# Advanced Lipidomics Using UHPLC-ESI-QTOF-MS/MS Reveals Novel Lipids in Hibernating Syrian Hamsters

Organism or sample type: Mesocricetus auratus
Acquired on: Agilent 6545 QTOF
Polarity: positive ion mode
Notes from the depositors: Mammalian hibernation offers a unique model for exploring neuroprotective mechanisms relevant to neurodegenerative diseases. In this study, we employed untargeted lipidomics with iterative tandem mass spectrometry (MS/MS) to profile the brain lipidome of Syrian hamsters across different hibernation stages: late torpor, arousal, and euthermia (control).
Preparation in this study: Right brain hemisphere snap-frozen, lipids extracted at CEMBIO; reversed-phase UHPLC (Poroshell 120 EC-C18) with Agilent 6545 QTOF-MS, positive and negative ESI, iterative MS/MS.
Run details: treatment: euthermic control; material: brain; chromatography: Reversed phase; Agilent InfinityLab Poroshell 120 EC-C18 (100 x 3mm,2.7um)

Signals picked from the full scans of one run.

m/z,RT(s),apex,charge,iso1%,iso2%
851.597,693,1.3e3,-,-,-
611.542,693,1.3e3,-,-,-
922.553,693,1.1e3,-,-,-
393.297,693,7.9e2,-,-,-
575.499,693,7.1e2,-,-,-
1602.237,694,2.4e3,1,110,-
104.107,694,2.1e3,-,-,-
615.487,694,2.1e3,-,-,-
758.611,694,2.1e3,-,-,-
541.451,694,1.4e3,-,-,-
946.574,694,1.3e3,1,60,-
449.395,694,1.3e3,-,-,-
327.382,694,1.1e3,-,-,-
911.552,694,1.0e3,-,-,-
918.605,695,4.2e3,-,-,-
676.634,695,2.5e3,1,46,-
600.518,695,1.3e3,-,-,-
833.652,696,5.0e3,-,-,-
878.632,696,1.8e3,-,-,-
921.591,696,1.7e3,1,62,-
427.388,696,9.8e2,-,-,-
840.571,697,3.6e3,-,-,-
862.555,697,1.6e3,1,54,-
395.356,697,1.2e3,-,-,-
889.574,697,1.2e3,-,-,-
389.397,697,1.0e3,-,-,-
496.421,698,3.9e3,-,-,-
936.618,698,3.0e3,-,-,-
897.689,698,2.8e3,-,-,-
738.541,698,2.7e3,-,-,-
638.611,698,2.5e3,-,-,-
892.653,698,2.5e3,-,-,-
555.534,698,2.4e3,-,-,-
372.321,698,1.5e3,-,-,-
636.559,698,1.4e3,-,-,-
838.712,698,1.3e3,-,-,-
760.525,698,1.1e3,-,-,-
485.440,698,9.4e2,-,-,-
429.289,699,5.0e3,1,24,-
568.563,699,4.8e3,1,40,-
